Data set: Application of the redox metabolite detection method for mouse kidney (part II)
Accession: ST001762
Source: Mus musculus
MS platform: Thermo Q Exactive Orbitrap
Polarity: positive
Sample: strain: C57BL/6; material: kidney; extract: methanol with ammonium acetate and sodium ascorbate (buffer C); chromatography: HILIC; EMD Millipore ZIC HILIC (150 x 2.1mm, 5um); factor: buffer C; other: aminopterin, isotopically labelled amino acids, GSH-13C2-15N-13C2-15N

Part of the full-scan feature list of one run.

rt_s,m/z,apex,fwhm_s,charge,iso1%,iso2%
589,447.347,1.6e5,35,-,-,-
589,537.166,1.5e5,72,-,-,-
591,412.113,8.6e5,15,-,-,-
591,339.108,8.2e5,9,-,-,-
591,210.196,7.8e5,137,-,-,-
591,582.211,2.3e5,7,-,-,-
591,421.335,1.7e5,74,-,-,-
591,151.112,1.5e5,15,-,-,-
591,155.010,1.4e5,12,-,-,-
591,80.973,1.4e5,15,-,-,-
591,118.095,1.3e5,15,-,-,-
592,531.136,5.7e5,15,-,-,-
592,410.058,5.2e5,10,-,-,-
592,285.119,5.0e5,15,-,-,-
592,222.029,4.6e5,18,-,-,-
592,74.024,4.4e5,17,-,-,-
592,86.096,3.4e5,12,-,-,-
592,395.161,3.4e5,15,-,-,-
592,442.206,2.2e5,9,-,-,-
592,171.138,1.8e5,17,-,-,-
592,263.123,1.4e5,15,-,-,-
592,149.117,1.2e5,33,-,-,-
594,389.239,8.8e5,15,-,-,-
594,187.001,2.9e5,17,-,-,-
594,279.159,2.9e5,64,-,-,-
594,822.434,2.5e5,12,-,-,-
594,743.144,2.4e5,10,-,-,-
594,157.133,2.3e5,73,-,-,-
594,822.809,2.1e5,14,-,-,-
594,200.164,1.6e5,497,-,-,-
595,271.103,8.8e5,17,-,-,-
595,298.096,7.8e5,20,-,-,-
595,113.107,7.4e5,78,-,-,-
595,499.240,6.2e5,14,1,26,-
595,230.991,4.8e5,15,-,-,-
595,144.065,4.6e5,17,-,-,-
595,252.108,3.6e5,18,-,-,-
595,582.061,3.2e5,18,-,-,-
595,232.986,2.7e5,15,-,-,-
595,248.053,2.0e5,10,-,-,-
595,369.119,1.4e5,7,-,-,-
595,167.154,8.8e4,6,-,-,-
597,292.114,8.7e5,17,1,12,-
597,356.087,8.0e5,10,-,-,-
597,321.092,6.5e5,20,-,-,-
597,182.165,6.0e5,145,-,-,-
597,420.332,6.0e5,277,-,-,-
597,190.047,5.8e5,13,-,-,-
597,184.055,4.0e5,18,-,-,-
597,263.049,3.8e5,20,-,-,-
597,345.105,3.5e5,15,-,-,-
597,272.089,3.2e5,12,-,-,-
597,214.090,3.0e5,24,-,-,-
597,416.054,2.6e5,10,-,-,-
597,320.074,2.4e5,15,-,-,-
597,436.074,2.0e5,7,-,-,-
597,399.235,1.9e5,16,-,-,-
597,643.093,1.7e5,6,-,-,-
597,235.169,1.6e5,13,-,-,-
597,464.373,1.5e5,11,-,-,-
597,328.011,1.4e5,22,-,-,-
597,113.071,1.4e5,7,-,-,-
597,381.187,1.4e5,15,-,-,-
597,329.182,1.3e5,9,-,-,-
597,70.065,1.0e5,10,-,-,-
598,345.035,9.4e5,10,-,-,-
598,355.074,5.0e5,25,-,-,-
598,367.017,4.5e5,10,-,-,-
598,611.103,3.1e5,12,-,-,-
598,888.815,2.9e5,7,-,-,-
598,430.041,2.8e5,17,-,-,-
598,216.985,2.0e5,9,-,-,-
598,116.071,2.0e5,26,-,-,-
598,347.156,1.9e5,9,-,-,-
598,164.074,1.8e5,13,-,-,-
598,600.050,1.5e5,7,-,-,-
598,400.051,1.3e5,6,-,-,-
598,143.107,9.9e4,11,-,-,-
600,218.150,7.7e5,17,-,-,-
600,328.125,5.4e5,14,-,-,-
600,218.078,4.4e5,12,-,-,-
600,302.063,3.6e5,22,-,-,-
600,388.998,3.5e5,7,-,-,-
600,336.140,3.5e5,16,-,-,-
600,250.998,2.8e5,17,-,-,-
600,622.034,2.6e5,9,-,-,-
600,315.130,2.3e5,14,-,-,-
600,253.008,1.9e5,11,-,-,-
600,314.096,1.7e5,10,-,-,-
600,458.081,1.6e5,8,-,-,-
600,209.077,1.5e5,44,-,-,-
600,306.129,1.3e5,13,-,-,-
600,141.139,1.2e5,49,-,-,-
600,262.139,1.1e5,8,-,-,-
600,368.425,9.2e4,15,-,-,-
602,450.019,5.2e5,15,-,-,-
602,293.098,5.2e5,22,-,-,-
602,284.053,3.0e5,17,-,-,-
602,468.017,2.4e5,13,-,-,-
602,497.057,2.1e5,10,-,-,-
602,249.144,2.1e5,20,-,-,-
602,450.005,1.8e5,13,-,-,-
602,296.160,1.7e5,13,-,-,-
602,417.150,1.2e5,9,-,-,-
604,339.070,6.3e5,12,-,-,-
604,310.113,5.1e5,14,-,-,-
604,232.118,4.8e5,69,-,-,-
604,294.027,3.9e5,14,-,-,-
604,275.160,2.9e5,13,-,-,-
604,482.198,2.8e5,14,-,-,-
604,302.182,1.9e5,15,-,-,-
604,497.116,1.8e5,14,-,-,-
604,307.150,1.6e5,14,-,-,-
604,243.109,1.5e5,9,-,-,-
604,146.045,1.2e5,17,-,-,-
604,358.136,1.1e5,11,-,-,-
604,297.034,1.1e5,10,-,-,-
604,171.100,9.7e4,9,-,-,-
604,183.078,8.0e4,13,-,-,-
604,225.072,7.5e4,9,-,-,-
606,249.063,9.5e5,15,1,13,11
606,337.079,7.0e5,15,-,-,-
606,360.150,4.4e5,23,-,-,-
606,146.980,4.1e5,179,-,-,-
606,246.156,3.8e5,28,-,-,-
606,322.066,3.6e5,13,-,-,-
606,610.094,3.5e5,13,-,-,-
606,238.092,2.6e5,17,-,-,-
606,483.150,2.3e5,11,-,-,-
606,516.426,2.1e5,172,-,-,-
606,97.028,2.0e5,17,-,-,-
606,216.098,2.0e5,17,-,-,-
606,350.156,1.9e5,13,-,-,-
606,625.116,1.9e5,13,-,-,-
606,296.043,1.3e5,21,-,-,-
606,342.070,1.3e5,14,-,-,-
606,273.156,1.1e5,9,-,-,-
606,388.182,9.7e4,17,-,-,-
606,260.124,9.0e4,13,-,-,-
606,222.097,8.9e4,9,-,-,-
606,205.064,8.1e4,9,-,-,-
606,72.081,7.9e4,9,-,-,-
608,212.043,7.9e5,13,-,-,-
608,144.982,7.3e5,183,-,-,-
608,348.213,6.7e5,15,1,17,-
608,202.107,5.7e5,13,-,-,-
608,281.149,5.3e5,15,1,22,-
608,345.142,5.0e5,13,-,-,-
608,138.055,4.3e5,15,-,-,-
608,559.095,3.9e5,15,-,-,-
608,347.025,3.9e5,15,-,-,-
608,337.040,3.6e5,17,-,-,-
608,352.081,2.8e5,25,-,-,-
608,405.009,2.6e5,13,-,-,-
608,276.106,2.6e5,11,-,-,-
608,164.055,2.2e5,23,-,-,-
608,228.071,1.9e5,19,-,-,-
608,168.065,1.6e5,13,-,-,-
608,457.169,1.5e5,17,-,-,-
608,286.176,1.5e5,13,-,-,-
608,308.127,1.4e5,9,-,-,-
608,332.138,1.3e5,11,-,-,-
608,495.121,1.3e5,11,-,-,-
608,293.134,1.2e5,9,-,-,-
608,206.079,1.1e5,11,-,-,-
608,213.016,1.1e5,11,-,-,-
608,167.154,1.0e5,43,-,-,-
608,256.102,9.4e4,9,-,-,-
608,155.107,9.1e4,43,-,-,-
608,465.148,8.7e4,9,-,-,-
610,630.071,9.9e5,15,1,22,-
610,320.109,7.4e5,15,-,-,-
610,420.163,7.3e5,28,-,-,-
610,112.050,4.7e5,11,-,-,-
610,188.055,3.9e5,11,-,-,-
610,288.155,3.8e5,15,-,-,-
610,277.116,2.6e5,15,-,-,-
610,184.181,2.4e5,100,-,-,-
610,233.027,2.3e5,22,-,-,-
610,652.053,2.2e5,13,-,-,-
610,142.050,1.9e5,13,-,-,-
610,360.061,1.8e5,13,-,-,-
610,342.213,1.7e5,11,-,-,-
610,422.036,1.5e5,13,-,-,-
610,373.173,1.5e5,13,-,-,-
610,303.082,1.5e5,23,-,-,-
610,319.161,1.4e5,9,-,-,-
610,264.039,1.3e5,13,-,-,-
610,274.139,1.3e5,15,-,-,-
610,263.160,1.2e5,24,-,-,-
610,242.078,1.1e5,11,-,-,-
610,361.208,1.0e5,13,-,-,-
610,447.347,1.0e5,69,-,-,-
610,314.074,7.5e4,9,-,-,-
613,511.097,7.8e5,15,1,18,-
613,357.122,7.4e5,19,1,16,-
613,210.061,5.2e5,23,-,-,-
613,428.176,4.1e5,13,1,21,-
613,615.155,3.3e5,13,-,-,-
613,324.059,2.2e5,13,-,-,-
613,322.124,1.7e5,30,-,-,-
613,227.063,1.6e5,9,-,-,-
613,236.076,1.4e5,15,-,-,-
613,140.126,1.1e5,39,-,-,-
613,336.087,1.0e5,17,-,-,-
613,304.066,9.7e4,17,-,-,-
613,180.110,8.7e4,11,-,-,-
613,274.176,8.0e4,15,-,-,-
615,320.034,8.2e5,17,-,-,-
615,282.118,4.0e5,15,-,-,-
615,260.053,2.9e5,13,-,-,-
615,305.145,2.6e5,13,-,-,-
615,450.158,2.4e5,15,-,-,-
615,284.196,2.3e5,51,-,-,-
615,664.172,2.3e5,13,-,-,-
615,255.008,2.1e5,19,-,-,-
615,330.202,2.0e5,17,-,-,-
615,322.077,2.0e5,24,-,-,-
615,248.124,2.0e5,22,-,-,-
615,336.008,1.9e5,17,-,-,-
615,333.202,1.9e5,11,-,-,-
615,237.108,1.8e5,46,-,-,-
615,244.058,1.8e5,15,-,-,-
615,172.072,1.7e5,19,-,-,-
615,385.146,1.6e5,13,-,-,-
615,217.191,1.6e5,19,-,-,-
615,271.129,1.4e5,13,-,-,-
615,281.116,1.3e5,11,-,-,-
615,302.098,1.2e5,13,-,-,-
615,177.102,1.1e5,24,-,-,-
615,320.145,1.1e5,17,-,-,-
615,421.166,1.1e5,24,-,-,-
615,151.096,9.9e4,11,-,-,-
615,332.193,9.3e4,15,-,-,-
615,174.998,8.0e4,11,-,-,-
617,231.097,7.7e5,17,1,9,-
617,126.103,5.9e5,28,-,-,-
617,303.166,4.4e5,15,-,-,-
617,146.165,4.1e5,19,-,-,-
617,451.240,3.3e5,15,-,-,-
617,318.129,3.1e5,24,-,-,-
617,277.150,2.4e5,17,-,-,-
617,213.048,2.2e5,17,-,-,-
617,365.105,2.1e5,30,-,-,-
617,371.229,2.1e5,15,-,-,-
617,277.046,2.0e5,13,-,-,-
617,300.166,1.8e5,17,-,-,-
617,286.095,1.7e5,22,-,-,-
617,276.155,1.7e5,15,-,-,-
617,295.150,1.7e5,17,-,-,-
617,357.080,1.6e5,13,-,-,-
617,332.156,1.4e5,13,-,-,-
617,205.118,1.0e5,9,-,-,-
617,120.056,1.0e5,15,-,-,-
617,156.987,9.4e4,11,-,-,-
617,304.100,8.7e4,9,-,-,-
617,159.149,8.2e4,9,-,-,-
617,463.147,7.9e4,13,-,-,-
619,175.082,7.4e5,17,-,-,-
619,337.088,7.0e5,24,1,13,-
619,358.208,1.9e5,22,-,-,-
619,231.011,1.5e5,13,-,-,-
619,514.118,1.2e5,11,-,-,-
619,170.012,1.1e5,13,-,-,-
619,301.150,1.1e5,11,-,-,-
619,226.055,9.3e4,9,-,-,-
621,262.103,9.2e5,28,1,10,-
621,206.113,3.1e5,15,-,-,-
621,180.087,1.9e5,17,-,-,-
621,267.133,1.9e5,15,-,-,-
621,324.192,1.6e5,13,-,-,-
621,375.224,1.6e5,15,-,-,-
621,235.038,1.5e5,13,-,-,-
621,449.014,1.2e5,9,-,-,-
621,439.142,1.0e5,11,-,-,-
621,303.112,9.8e4,11,-,-,-
621,241.118,9.5e4,9,-,-,-
621,359.069,9.4e4,11,-,-,-
621,193.143,9.1e4,11,-,-,-
621,239.149,9.1e4,15,-,-,-
621,298.946,7.8e4,9,-,-,-
623,589.078,6.9e5,9,1,24,-
623,337.160,5.9e5,13,1,18,-
623,719.084,4.4e5,11,-,-,-
623,427.032,3.1e5,13,-,-,-
623,236.124,2.7e5,22,-,-,-
623,278.987,2.6e5,11,-,-,-
623,387.010,2.6e5,13,-,-,-
623,527.158,2.4e5,24,-,-,-
623,332.145,2.4e5,13,-,-,-
623,138.049,2.1e5,15,-,-,-
623,287.135,2.1e5,15,-,-,-
623,271.140,2.0e5,13,-,-,-
623,393.018,1.7e5,9,-,-,-
623,275.171,1.6e5,11,-,-,-
623,290.084,1.6e5,13,-,-,-
623,532.121,1.5e5,15,-,-,-
623,296.951,1.4e5,13,-,-,-
623,274.104,1.4e5,24,-,-,-
623,231.026,1.4e5,17,-,-,-
623,176.164,1.2e5,24,-,-,-
623,265.008,1.1e5,9,-,-,-
623,289.175,1.1e5,9,-,-,-
623,74.024,1.1e5,13,-,-,-
623,253.008,1.0e5,26,-,-,-
623,296.160,9.1e4,11,-,-,-
623,467.187,8.9e4,11,-,-,-
623,187.071,8.7e4,9,-,-,-
623,314.134,7.7e4,9,-,-,-
623,522.203,7.5e4,11,-,-,-
626,321.129,8.6e5,15,1,10,-
626,394.112,6.4e5,13,-,-,-
626,309.165,4.4e5,11,-,-,-
626,233.042,2.6e5,15,-,-,-
626,437.203,2.5e5,9,-,-,-
626,352.114,2.3e5,15,-,-,-
626,262.151,2.2e5,13,-,-,-
626,292.114,2.2e5,17,-,-,-
626,257.124,1.8e5,11,-,-,-
626,298.176,1.8e5,11,-,-,-
626,614.144,1.5e5,11,-,-,-
626,245.037,1.5e5,11,-,-,-
626,414.160,1.4e5,11,-,-,-
626,328.011,1.3e5,58,-,-,-
626,388.124,1.1e5,13,-,-,-
626,125.071,1.1e5,73,-,-,-
626,294.129,1.1e5,24,-,-,-
626,185.990,1.1e5,22,-,-,-
626,157.080,9.4e4,24,-,-,-
626,407.269,8.7e4,37,-,-,-
626,304.114,7.2e4,11,-,-,-
628,349.135,7.4e5,24,1,15,-
628,512.056,6.6e5,11,-,-,-
628,383.105,6.4e5,15,-,-,-
628,631.093,5.2e5,9,-,-,-
628,248.087,3.3e5,26,-,-,-
628,382.050,2.5e5,11,-,-,-
628,653.075,2.1e5,9,-,-,-
628,391.284,1.9e5,253,-,-,-
628,325.070,1.3e5,15,-,-,-
628,544.458,1.3e5,58,-,-,-
628,610.184,1.3e5,20,-,-,-
628,748.299,1.2e5,13,-,-,-
628,353.207,1.2e5,13,-,-,-
628,291.082,1.1e5,17,-,-,-
628,509.148,1.1e5,11,-,-,-
628,427.219,1.0e5,11,-,-,-
628,235.105,9.2e4,17,-,-,-
628,284.160,8.9e4,11,-,-,-
628,207.159,8.3e4,9,-,-,-
628,266.098,7.9e4,17,-,-,-
630,238.038,6.7e5,15,-,-,-
630,278.098,4.8e5,13,-,-,-
630,220.003,3.5e5,17,-,-,-
630,362.156,1.6e5,17,-,-,-
630,213.016,1.4e5,15,-,-,-
630,255.077,1.3e5,9,-,-,-
630,272.089,9.6e4,13,-,-,-
630,302.171,7.9e4,15,-,-,-
630,226.180,7.7e4,9,-,-,-
630,429.040,7.0e4,11,-,-,-
632,221.077,3.5e5,15,-,-,-
632,250.055,3.4e5,19,-,-,-
632,372.046,2.6e5,11,-,-,-
632,120.966,1.8e5,19,-,-,-
632,343.012,1.7e5,15,-,-,-
632,142.032,1.5e5,11,-,-,-
632,136.931,1.1e5,15,-,-,-
632,276.084,9.0e4,9,-,-,-
634,246.108,8.0e5,22,1,10,-
634,286.176,5.2e5,15,1,12,-
634,446.047,4.7e5,13,-,-,-
634,232.140,4.3e5,22,-,-,-
634,384.150,3.4e5,19,-,-,-
634,565.084,3.2e5,11,-,-,-
634,545.987,2.4e5,13,-,-,-
634,350.072,1.3e5,30,-,-,-
634,177.958,1.1e5,17,-,-,-
634,248.053,1.1e5,13,-,-,-
634,203.007,1.1e5,15,-,-,-
634,179.982,9.2e4,15,-,-,-
634,687.006,8.9e4,9,-,-,-
634,368.082,8.8e4,19,-,-,-
634,149.117,8.8e4,26,-,-,-
634,444.961,8.5e4,13,-,-,-
634,151.112,7.7e4,22,-,-,-
634,207.061,7.4e4,19,-,-,-
636,261.155,5.6e5,19,1,13,-
636,271.105,4.4e5,17,-,-,-
636,263.123,4.0e5,28,-,-,-
636,176.961,3.5e5,19,-,-,-
636,299.970,2.5e5,15,-,-,-
636,422.979,2.5e5,15,-,-,-
636,329.061,2.4e5,13,-,-,-
636,284.121,2.2e5,19,-,-,-
636,502.945,2.1e5,13,-,-,-
636,689.126,2.1e5,9,-,-,-
636,283.967,1.8e5,17,-,-,-
636,465.078,1.7e5,15,-,-,-
636,274.122,1.6e5,15,-,-,-
